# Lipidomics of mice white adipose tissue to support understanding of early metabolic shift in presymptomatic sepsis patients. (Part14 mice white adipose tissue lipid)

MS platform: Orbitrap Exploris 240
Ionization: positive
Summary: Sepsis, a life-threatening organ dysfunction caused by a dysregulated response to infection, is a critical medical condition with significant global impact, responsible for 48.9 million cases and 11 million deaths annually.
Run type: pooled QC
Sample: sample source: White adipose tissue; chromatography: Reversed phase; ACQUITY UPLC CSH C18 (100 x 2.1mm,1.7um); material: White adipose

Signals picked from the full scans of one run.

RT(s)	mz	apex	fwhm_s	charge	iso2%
805	818.194	3.1e6	3	-	-
805	819.192	3.1e6	3	1	23
805	1255.281	2.9e6	16	1	-
805	800.268	1.9e6	4	1	70
805	1148.311	1.8e6	4	1	-
805	702.568	1.8e6	4	-	-
805	953.304	1.6e6	3	1	-
805	952.300	1.3e6	3	-	-
805	804.594	1.2e6	7	-	-
805	709.514	8.3e5	5	-	-
805	997.337	7.0e5	5	-	-
805	758.629	6.8e5	3	-	-
806	817.193	3.6e6	3	-	-
806	624.557	2.9e6	5	1	-
806	644.562	2.2e6	4	1	-
806	1271.240	1.2e6	15	-	-
806	670.223	1.1e6	3	-	-
806	627.536	9.4e5	3	-	-
806	834.222	6.7e5	3	-	-
806	1034.380	4.7e6	3	1	84
806	972.295	2.1e6	3	1	-
806	891.212	1.9e6	5	1	83
806	801.162	1.9e6	3	1	-
806	1269.239	1.5e6	10	-	-
806	776.233	1.4e6	14	-	-
806	1024.358	1.3e6	3	-	-
806	670.540	1.0e6	3	-	-
806	1026.358	9.3e5	3	-	-
806	1181.191	7.8e5	7	-	-
807	1268.240	1.1e6	14	-	-
808	832.293	1.3e6	3	1	58
808	728.265	1.1e6	4	-	-
808	905.335	7.9e5	7	-	-
808	1212.269	7.8e5	8	-	-
808	1010.251	2.4e6	4	-	-
808	774.637	2.0e6	6	1	-
808	852.267	1.5e6	5	-	-
808	638.608	8.3e5	3	-	-
808	904.333	7.1e5	7	-	-
808	853.257	6.8e5	5	-	-
808	730.265	6.7e5	3	-	-
809	990.191	8.2e6	5	-	-
809	1005.167	7.8e6	5	1	83
809	989.186	5.6e6	6	-	-
809	877.160	3.1e6	5	1	66
809	1011.251	2.5e6	5	-	-
809	1347.238	1.6e6	12	-	-
809	985.371	1.5e6	3	-	-
809	985.343	1.1e6	4	-	-
809	814.338	9.5e5	3	-	-
809	1118.223	7.2e6	4	1	97
809	1176.291	5.2e6	5	1	78
809	1084.344	5.1e6	6	1	102
809	1141.203	2.6e6	4	1	46
809	1174.286	2.3e6	5	-	-
809	950.202	1.9e6	5	1	-
809	1156.184	1.7e6	3	1	64
809	1104.194	1.4e6	5	-	-
809	1155.182	1.3e6	5	-	-
809	681.484	1.1e6	19	-	-
809	1117.229	8.0e5	5	-	-
810	1059.256	7.2e6	6	-	-
810	1175.284	3.3e6	5	-	-
810	802.248	2.6e6	4	1	54
810	634.541	2.5e6	5	1	-
810	741.195	9.0e5	3	-	-
811	709.540	5.6e6	3	1	14
811	760.645	4.3e6	3	1	-
811	725.511	2.9e6	3	1	-
811	746.630	1.7e6	3	-	-
811	1102.197	1.5e6	7	-	-
811	1345.240	1.5e6	13	-	-
811	1371.363	1.3e6	5	-	-
811	720.614	1.2e6	4	-	-
811	636.593	1.1e6	3	-	-
811	658.540	1.0e6	3	-	-
811	1177.201	6.6e5	3	-	-
811	998.290	8.0e6	20	1	97
811	1285.274	4.4e6	5	1	73
811	945.200	4.0e6	3	1	79
811	1447.160	3.3e6	5	1	105
811	624.557	3.1e6	4	-	-
811	931.217	3.0e6	3	1	-
811	930.222	2.9e6	3	-	-
811	1341.334	2.5e6	4	1	55
811	1446.158	2.2e6	4	-	-
811	1296.344	2.0e6	3	1	-
811	1238.265	1.9e6	6	-	-
811	1193.239	1.7e6	5	-	-
811	722.528	1.6e6	19	-	-
811	732.614	1.4e6	3	1	-
811	1209.272	1.3e6	15	-	-
811	1043.230	1.2e6	5	-	-
811	629.512	1.1e6	3	-	-
811	1055.356	1.1e6	3	1	-
811	965.300	9.2e5	3	-	-
811	1370.362	9.1e5	3	-	-
811	736.607	8.1e5	3	-	-
811	1326.305	6.6e5	8	1	-
812	1388.193	5.1e6	3	1	53
812	1386.191	3.1e6	3	-	-
812	1443.256	2.2e6	3	1	-
812	1340.335	1.6e6	5	-	-
812	652.551	1.2e6	5	-	-
812	629.196	9.1e5	19	-	-
813	1060.256	7.4e6	6	1	43
813	730.574	5.7e6	4	1	-
813	951.290	2.9e6	5	-	-
813	1222.249	2.2e6	3	-	-
813	759.224	2.1e6	3	-	-
813	1348.236	1.2e6	7	1	-
813	1058.255	8.6e6	6	-	-
813	908.279	5.1e6	3	-	-
813	1007.344	4.5e6	3	-	-
813	993.331	2.7e6	3	-	-
813	722.629	1.5e6	3	-	-
813	1344.238	1.5e6	8	-	-
813	242.083	1.4e6	3	-	-
813	1211.271	1.1e6	16	-	-
814	889.233	8.6e6	5	1	82
814	967.422	6.1e6	3	-	-
814	969.446	4.8e6	3	-	-
814	1140.252	3.7e6	11	-	-
814	241.833	1.5e6	3	-	-
815	268.978	8.4e6	5	-	-
815	281.051	3.0e6	5	-	-
815	341.018	2.2e6	6	-	-
816	285.010	7.3e6	5	-	-
816	1148.542	7.2e6	3	-	-
816	1370.364	5.5e6	4	1	-
816	371.101	5.0e6	6	-	-
816	1133.298	4.7e6	3	-	-
816	835.667	4.0e6	4	1	-
816	286.837	3.4e6	4	-	-
816	308.026	3.3e6	5	-	-
816	225.043	2.9e6	6	-	-
816	227.448	2.4e6	6	-	-
816	287.327	2.1e6	4	-	-
816	269.978	1.8e6	6	-	-
817	1187.353	8.2e6	5	-	-
817	1148.110	7.8e6	3	-	-
817	1111.287	7.6e6	4	-	-
817	429.089	7.4e6	5	1	-
817	445.120	4.6e6	4	1	-
817	286.587	4.0e6	4	-	-
817	1131.306	3.8e6	4	-	-
817	287.086	3.5e6	4	2	-
817	286.827	3.1e6	3	-	-
817	283.030	2.2e6	6	-	-
817	344.976	2.0e6	5	-	-
817	790.633	6.3e6	4	-	-
817	1173.340	6.3e6	4	-	-
817	1172.341	3.2e6	3	-	-
818	1254.282	5.9e6	7	-	-
818	1199.221	2.9e6	8	-	-
818	983.329	2.2e6	3	-	-
819	1118.225	5.1e6	8	1	-
819	1297.344	4.8e6	10	1	-
819	817.194	4.4e6	3	-	-
819	981.333	4.1e6	4	-	-
819	980.333	4.0e6	4	-	-
819	818.194	3.7e6	3	-	-
819	1296.343	3.5e6	10	-	-
819	1024.365	1.7e6	3	1	-
819	1223.329	1.5e6	6	-	-
819	586.540	6.5e6	3	1	-
819	1163.283	5.1e6	5	1	67
819	1176.288	5.0e6	5	1	84
819	551.503	3.3e6	3	1	-
819	1121.222	2.9e6	7	1	-
819	607.470	2.5e6	2	-	-
819	678.567	2.4e6	6	1	-
819	1161.007	2.3e6	3	-	-
819	1301.340	2.0e6	5	-	-
819	1175.284	1.9e6	7	-	-
819	1001.288	1.9e6	11	-	-
819	1157.183	1.9e6	2	-	-
819	1155.187	1.7e6	3	-	-
819	1141.206	1.5e6	2	-	-
819	1102.197	1.2e6	5	-	-
820	636.556	3.9e6	5	1	-
820	1084.345	1.9e6	3	-	-
820	641.513	1.3e6	3	-	-
820	1104.193	9.7e5	5	-	-
820	1100.217	6.6e5	3	-	-
820	1046.208	6.4e5	3	-	-
820	666.567	7.5e6	4	1	9
820	671.523	2.8e6	3	-	-
820	1341.335	2.3e6	16	-	-
820	1186.019	2.0e6	3	-	-
820	1086.346	1.7e6	3	-	-
820	687.497	1.0e6	3	-	-
820	826.676	6.3e5	3	-	-
821	735.554	5.1e6	4	-	-
821	786.661	3.2e6	4	-	-
821	751.526	2.8e6	4	1	-
821	1206.296	2.1e6	8	1	-
821	772.645	2.0e6	5	1	-
821	1343.336	2.0e6	9	-	-
821	1238.267	1.2e6	5	-	-
